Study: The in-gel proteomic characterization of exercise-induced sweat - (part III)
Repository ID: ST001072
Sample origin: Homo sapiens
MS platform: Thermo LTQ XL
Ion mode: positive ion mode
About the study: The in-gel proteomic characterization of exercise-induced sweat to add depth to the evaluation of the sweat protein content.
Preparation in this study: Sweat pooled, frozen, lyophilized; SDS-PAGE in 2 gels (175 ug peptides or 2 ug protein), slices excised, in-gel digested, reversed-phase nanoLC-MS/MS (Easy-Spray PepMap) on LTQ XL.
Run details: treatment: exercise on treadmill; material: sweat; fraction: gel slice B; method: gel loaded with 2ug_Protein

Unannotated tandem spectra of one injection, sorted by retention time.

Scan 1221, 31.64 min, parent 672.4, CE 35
{"MZ": [628.5,654.4,653.7,255.1,660.0,655.0,272.2,637.2,662.7,663.5,642.8,593.5,270.1,655.6],
 "rel_int": [999,496,308,308,207,194,182,133,129,129,124,94,93,85]}

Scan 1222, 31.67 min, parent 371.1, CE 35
{"MZ": [355.0,353.0,283.0,282.2,352.3,129.0,258.9,324.9,146.9],
 "rel_int": [999,157,43,40,39,31,27,26,22]}

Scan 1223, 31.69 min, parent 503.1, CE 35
{"MZ": [281.0,415.1,485.0,221.1,341.1,298.6,484.1,457.0,483.1,467.1,493.3,461.9,494.7,412.7],
 "rel_int": [999,307,293,110,100,77,51,38,34,32,30,29,28,27]}

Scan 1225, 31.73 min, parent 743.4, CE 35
{"MZ": [725.6,699.6,724.9,337.2,255.1,726.6,320.2,272.2,713.5,454.3,472.3,708.4,697.6,436.1],
 "rel_int": [999,491,187,181,166,137,130,110,97,94,92,88,74,72]}

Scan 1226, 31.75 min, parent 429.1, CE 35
{"MZ": [341.0,411.1,358.2,319.0,358.9,419.8,410.3,208.9,420.5],
 "rel_int": [999,88,71,47,45,39,39,26,21]}

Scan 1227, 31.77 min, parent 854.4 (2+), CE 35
{"MZ": [1132.6,836.7,697.4,1045.6,958.6,558.4,725.9,610.4,1133.7,901.6,835.0,782.5,993.6,1279.7],
 "rel_int": [999,790,683,675,492,361,359,309,274,264,230,220,196,190]}

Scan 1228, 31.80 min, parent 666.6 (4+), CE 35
{"MZ": [792.4,793.3,654.0,712.7,648.2,817.1,855.5,634.9,649.2,528.8,826.6,850.4,794.3,620.2],
 "rel_int": [999,403,334,333,302,290,269,266,243,216,194,187,175,165]}

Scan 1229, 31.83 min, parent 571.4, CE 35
{"MZ": [553.5,255.1,552.8,554.5,535.2,562.5,529.8,551.0,540.9,272.3,561.8,524.8,368.3,545.0],
 "rel_int": [999,480,264,175,170,143,142,140,133,117,110,100,99,93]}

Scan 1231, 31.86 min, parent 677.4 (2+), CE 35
{"MZ": [575.6,564.0,619.1,668.6,1034.6,579.3,659.6,921.6,989.6,609.9,554.8,504.8,775.5,613.4],
 "rel_int": [999,866,545,398,395,354,352,330,301,293,186,178,177,172]}

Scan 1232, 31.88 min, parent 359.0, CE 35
{"MZ": [341.1,340.3,270.1,268.9,327.1,271.0,314.9,175.1,311.3,323.0,312.9,267.9,342.2,187.2],
 "rel_int": [999,130,130,125,113,65,53,50,48,48,47,44,44,30]}

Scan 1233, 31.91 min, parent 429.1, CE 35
{"MZ": [341.0,358.7,318.9,410.6,411.2,419.7,357.7],
 "rel_int": [999,91,63,53,44,37,29]}

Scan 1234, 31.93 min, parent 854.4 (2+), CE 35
{"MZ": [820.9,821.6,1132.7,836.2,1045.7,697.5,958.4,1279.7,809.8,726.0,835.4,993.4,837.1,815.9],
 "rel_int": [999,793,593,477,438,434,352,189,183,181,179,179,163,162]}

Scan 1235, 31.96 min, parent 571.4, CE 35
{"MZ": [553.3,255.1,554.3,562.2,272.2,541.6,535.1,368.2,561.1,549.5,552.2,513.1,525.0,526.0],
 "rel_int": [999,307,282,134,133,121,105,102,90,89,73,71,68,64]}

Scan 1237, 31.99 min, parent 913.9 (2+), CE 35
{"MZ": [809.5,1000.5,896.6,722.4,810.5,895.9,887.4,1018.5,791.4,1035.6,1001.5,888.4,723.5,1105.4],
 "rel_int": [999,364,326,317,283,259,252,155,140,113,100,98,90,85]}

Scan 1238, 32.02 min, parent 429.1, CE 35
{"MZ": [341.1,358.6,411.1,319.0,419.8,410.3],
 "rel_int": [999,90,82,68,34,22]}

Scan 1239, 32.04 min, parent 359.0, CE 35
{"MZ": [341.0,270.1,327.0,269.0,271.0,358.8,313.0,175.1,342.3,311.2,315.1,187.1,267.9,286.9],
 "rel_int": [999,198,105,98,95,65,55,51,50,47,46,45,40,29]}

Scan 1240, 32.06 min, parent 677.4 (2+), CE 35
{"MZ": [575.7,659.6,668.5,563.9,619.1,609.8,1034.6,921.7,667.6,989.7,822.4,579.5,874.4,554.9],
 "rel_int": [999,808,737,640,543,448,428,411,330,285,267,265,241,229]}

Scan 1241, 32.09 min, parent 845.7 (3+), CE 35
{"MZ": [813.2,807.4,365.9,884.2,828.4,564.0,991.1,607.3,826.3,829.1,815.5,1409.5,801.7,825.0],
 "rel_int": [999,407,299,287,278,248,233,185,150,145,137,137,136,135]}

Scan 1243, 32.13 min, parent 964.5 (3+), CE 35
{"MZ": [1345.4,1139.8,1325.9,1344.6,1288.5,1279.5,614.4,1326.7,1335.8,1230.6,948.0,1000.6,1075.3,947.0],
 "rel_int": [999,551,529,517,445,400,392,376,299,285,267,260,218,183]}

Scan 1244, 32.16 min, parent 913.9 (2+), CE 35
{"MZ": [809.4,896.3,1000.6,887.4,810.5,722.4,1018.4,791.4,1001.6,1035.6,888.4,1019.3,1087.5,723.5],
 "rel_int": [999,557,433,360,319,298,147,126,96,86,82,79,79,74]}

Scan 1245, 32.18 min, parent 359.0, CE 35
{"MZ": [341.1,340.5,270.0,269.0,271.0,358.8,268.0,342.3,311.3,175.1,327.1,317.9,288.0,313.2],
 "rel_int": [999,287,283,132,125,93,75,72,62,53,53,51,48,46]}

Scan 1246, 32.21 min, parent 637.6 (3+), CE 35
{"MZ": [834.4,835.1,620.1,628.5,619.3,785.2,530.8,244.2,851.6,481.5,703.5,826.1,506.3,825.5],
 "rel_int": [999,762,356,270,269,207,172,161,149,131,107,96,96,91]}

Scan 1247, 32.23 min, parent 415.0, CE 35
{"MZ": [327.0,397.0,344.6,396.4,399.2,405.6,371.0,398.0,379.0],
 "rel_int": [999,140,130,74,46,28,28,26,22]}

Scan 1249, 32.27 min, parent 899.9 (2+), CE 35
{"MZ": [781.5,882.2,1000.5,694.5,876.6,881.3,1087.3,763.5,1018.3,869.3,883.3,447.4,1007.5,887.4],
 "rel_int": [999,720,496,245,233,222,199,197,188,134,134,120,107,102]}

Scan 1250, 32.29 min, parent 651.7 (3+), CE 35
{"MZ": [721.5,616.9,753.6,696.8,1119.6,560.4,448.3,561.4,810.9,634.2,639.8,703.4,889.9,430.2],
 "rel_int": [999,854,659,513,473,433,412,368,358,348,341,288,264,228]}

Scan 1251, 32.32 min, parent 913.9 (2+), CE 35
{"MZ": [809.4,1000.4,896.1,722.4,1018.5,887.4,891.2,791.3,900.1,665.6,892.1,1087.5,982.5,810.6],
 "rel_int": [999,440,425,333,306,286,141,136,118,112,111,103,96,94]}

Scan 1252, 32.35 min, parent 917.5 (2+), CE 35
{"MZ": [943.5,1030.7,1258.7,900.0,872.9,899.3,871.5,787.7,804.3,902.3,794.9,900.9,882.1,905.0],
 "rel_int": [999,995,937,807,771,678,577,547,542,505,497,472,446,415]}

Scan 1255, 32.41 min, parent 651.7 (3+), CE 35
{"MZ": [616.8,721.4,560.4,639.9,697.2,753.4,634.0,506.9,810.8,448.3,633.1,561.4,333.4,863.6],
 "rel_int": [999,937,527,516,492,464,423,399,392,356,344,325,296,263]}

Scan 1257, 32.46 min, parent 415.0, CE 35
{"MZ": [326.9,396.8,344.9,399.0,373.9,387.0,344.2],
 "rel_int": [999,171,91,46,31,24,20]}

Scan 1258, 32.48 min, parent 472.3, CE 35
{"MZ": [255.2,454.0,272.2,454.7,175.1,455.3,442.4,435.8,140.0,413.0,426.1,444.1,212.1,254.2],
 "rel_int": [999,721,447,349,251,238,172,131,128,124,110,107,106,96]}
